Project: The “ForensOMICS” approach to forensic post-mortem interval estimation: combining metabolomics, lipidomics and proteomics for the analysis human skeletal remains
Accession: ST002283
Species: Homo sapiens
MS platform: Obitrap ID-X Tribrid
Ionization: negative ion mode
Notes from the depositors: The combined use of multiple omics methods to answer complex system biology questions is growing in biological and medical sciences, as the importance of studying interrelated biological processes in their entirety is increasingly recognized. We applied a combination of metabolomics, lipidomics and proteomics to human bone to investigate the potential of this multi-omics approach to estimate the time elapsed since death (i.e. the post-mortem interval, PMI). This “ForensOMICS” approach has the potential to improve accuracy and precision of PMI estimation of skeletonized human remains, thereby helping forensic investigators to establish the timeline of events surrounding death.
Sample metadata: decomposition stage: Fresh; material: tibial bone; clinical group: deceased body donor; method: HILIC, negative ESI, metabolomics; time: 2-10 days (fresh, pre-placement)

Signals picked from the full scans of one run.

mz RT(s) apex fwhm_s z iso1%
379.267 152 7.3e5 14 1 28
478.292 152 5.2e5 7 1 28
394.261 152 4.4e5 14 - -
609.486 152 4.4e5 4 - -
439.304 152 4.2e5 6 - -
514.297 152 3.9e5 3 1 35
397.234 152 3.8e5 4 1 25
775.606 152 3.7e5 4 1 60
369.239 152 3.6e5 12 1 24
659.502 152 3.6e5 2 1 61
583.470 152 3.1e5 3 1 36
481.328 152 2.6e5 12 1 33
508.347 152 2.0e5 7 - -
429.172 152 1.9e5 4 1 30
673.541 152 1.6e5 5 - -
377.271 153 1.4e7 11 1 25
416.372 153 3.3e6 6 1 24
405.266 153 1.9e6 5 1 23
524.333 153 1.7e6 5 1 27
544.311 153 6.9e5 7 1 36
437.265 153 3.7e5 6 1 26
691.534 153 3.1e5 7 1 45
588.263 153 2.6e5 5 - -
420.320 153 1.7e5 14 - -
610.489 153 1.6e5 4 - -
379.156 154 3.3e6 7 1 31
559.470 154 2.6e6 4 1 43
611.505 154 1.6e6 5 1 43
464.281 154 4.1e5 6 1 30
725.591 154 3.6e5 6 1 62
683.544 154 2.1e5 6 1 43
581.452 154 1.7e5 4 1 33
397.087 154 1.7e5 7 1 21
403.286 154 2.8e5 12 1 28
398.130 154 1.9e5 5 - -
491.357 155 4.9e6 18 1 34
367.242 155 9.0e5 12 1 21
658.397 155 6.7e5 15 1 52
616.350 155 4.7e5 17 1 46
554.344 155 3.0e5 5 1 38
550.349 155 2.8e5 5 1 29
499.362 155 2.7e5 5 1 35
569.334 155 2.7e5 12 1 42
494.358 155 2.4e5 6 1 29
511.173 155 1.7e5 17 - -
436.281 156 4.9e6 4 1 22
525.377 156 4.5e5 6 1 30
504.268 156 3.1e5 5 1 29
768.555 156 1.6e5 4 1 45
526.349 156 8.9e5 5 1 30
353.181 156 6.6e5 5 1 19
463.341 156 5.2e5 5 1 33
352.188 156 1.8e5 5 - -
351.184 157 1.9e5 5 - -
413.244 157 1.7e5 4 1 21
581.137 157 4.9e5 5 1 47
462.297 158 1.2e6 7 1 24
552.364 159 5.8e5 7 1 32
637.520 159 1.8e5 6 1 42
405.172 160 1.7e5 5 1 35
367.156 160 1.6e5 5 1 26
431.187 166 1.9e5 5 1 32
663.535 167 1.1e6 3 1 54
777.622 167 2.6e5 4 1 66
481.329 167 2.4e5 4 1 35
516.313 167 2.0e5 3 1 37
735.575 167 1.6e5 3 1 48
368.245 168 2.0e5 5 - -
565.445 168 1.9e5 6 1 37
568.359 168 6.6e6 7 1 32
379.267 168 7.9e5 14 1 22
383.289 168 4.7e5 5 1 26
369.239 168 3.7e5 5 1 21
704.334 168 3.6e5 7 - -
494.358 168 3.0e5 6 1 25
374.130 168 2.4e5 5 1 22
637.350 168 2.2e5 7 - -
564.264 168 2.2e5 5 - -
730.436 168 1.8e5 44 - -
355.156 169 3.3e6 4 1 24
449.310 169 2.2e6 19 - -
419.318 169 4.9e5 13 - -
511.471 169 4.1e5 3 1 32
587.504 169 3.2e5 3 1 41
537.486 169 6.8e5 3 1 37
772.321 169 2.1e5 6 1 40
636.346 170 5.9e5 8 - -
579.410 170 2.1e5 5 1 35
465.302 170 1.1e6 6 - -
403.286 170 3.1e5 12 1 29
420.321 170 2.9e5 9 1 20
482.358 170 1.8e5 6 1 26
513.377 170 1.6e5 7 1 34
450.296 171 3.5e5 7 - -
594.375 171 2.2e5 6 1 29
684.269 172 2.0e5 5 1 29
480.307 172 1.0e7 5 1 26
548.294 172 7.7e5 5 1 26
591.460 172 5.0e5 9 1 45
616.281 172 3.4e5 6 1 25
378.916 172 2.0e5 38 - -
1003.668 172 2.0e5 4 1 53
477.156 172 1.8e5 9 - -
591.387 172 1.8e5 5 1 27
377.271 173 2.0e7 11 1 26
405.266 173 1.0e6 7 1 24
544.311 173 9.3e5 9 1 33
569.334 173 3.1e5 12 1 48
530.358 173 2.6e5 6 1 32
580.528 173 2.6e5 5 1 43
506.323 173 2.5e5 5 1 30
812.581 173 2.4e5 5 1 49
494.292 173 2.0e5 4 1 32
646.424 173 1.9e5 7 1 57
417.221 173 1.7e5 7 1 27
455.248 173 1.7e5 8 1 33
923.501 173 1.6e5 4 1 61
961.622 173 1.5e5 4 1 59
563.502 173 7.4e6 4 1 41
381.172 173 4.4e6 8 1 30
613.520 173 2.2e6 7 1 45
691.534 173 4.2e5 11 1 50
384.933 173 3.9e5 13 - -
727.607 173 3.7e5 8 1 64
590.279 173 3.2e5 8 1 39
641.515 173 3.2e5 4 1 43
585.484 173 2.7e5 4 1 46
451.322 173 2.6e5 5 1 24
379.177 173 2.6e5 8 1 19
520.908 173 2.4e5 13 - -
405.302 173 2.4e5 12 1 27
685.560 173 2.0e5 8 1 57
397.087 173 1.9e5 8 1 26
685.486 173 1.8e5 8 1 45
508.373 173 1.8e5 6 1 38
527.287 173 1.6e5 12 1 35
466.300 174 3.5e5 11 1 32
370.294 175 7.1e5 5 1 23
452.920 175 4.0e5 13 - -
496.338 175 3.1e5 5 1 28
605.403 175 2.8e5 4 1 38
400.146 175 2.6e5 8 1 28
365.279 175 1.8e5 5 1 29
390.890 175 1.6e5 17 - -
526.865 175 1.5e5 13 - -
509.328 176 6.1e5 8 1 36
479.318 176 3.9e5 4 - -
493.358 176 3.5e5 16 - -
496.373 176 3.2e5 5 1 27
711.502 176 2.2e5 8 1 48
458.877 176 1.9e5 13 - -
589.517 176 1.9e5 4 1 41
639.536 177 1.6e5 6 1 50
367.242 178 9.2e5 6 - -
360.266 178 2.4e5 5 1 27
481.328 178 2.3e5 5 1 32
655.156 179 1.2e6 5 1 52
552.364 179 2.3e5 6 1 30
407.187 179 1.6e5 5 1 29
577.445 179 1.6e5 6 1 41
464.312 185 2.4e6 6 1 27
532.299 185 1.8e5 6 1 30
554.380 186 3.5e5 6 1 26
369.299 189 2.0e5 5 1 23
521.382 196 4.4e5 8 1 36
593.476 197 4.5e5 8 1 38
515.349 202 1.0e6 6 1 37
542.367 202 4.1e5 8 1 36
439.352 202 1.8e5 8 1 35
525.377 202 1.1e6 5 1 33
402.161 202 2.3e5 5 1 27
567.533 203 6.4e5 3 1 45
383.187 203 4.6e6 6 1 29
479.372 203 1.9e6 5 1 28
492.359 203 1.4e6 12 1 20
367.242 203 1.0e6 8 1 21
615.536 203 7.1e5 3 1 42
379.267 203 6.4e5 9 1 22
658.397 203 5.9e5 10 1 47
713.518 203 5.6e5 8 1 45
544.311 203 5.0e5 6 1 36
616.350 203 3.5e5 10 1 45
691.534 203 3.2e5 3 1 49
405.266 203 2.6e5 5 1 33
593.549 203 2.4e5 5 1 38
381.193 203 2.3e5 6 1 17
569.334 203 2.1e5 8 1 37
729.622 203 1.8e5 4 1 49
730.436 203 1.6e5 12 1 55
403.286 203 1.6e5 9 - -
703.489 204 1.8e5 8 1 65
394.261 205 4.5e5 10 - -
481.328 205 2.9e5 9 - -
458.877 205 1.5e5 11 - -
409.203 206 6.0e5 4 1 29
508.347 206 2.9e5 18 1 38
641.551 206 2.9e5 5 1 48
372.310 206 2.4e5 5 1 25
499.354 206 2.3e5 5 1 33
509.382 206 4.3e5 6 1 35
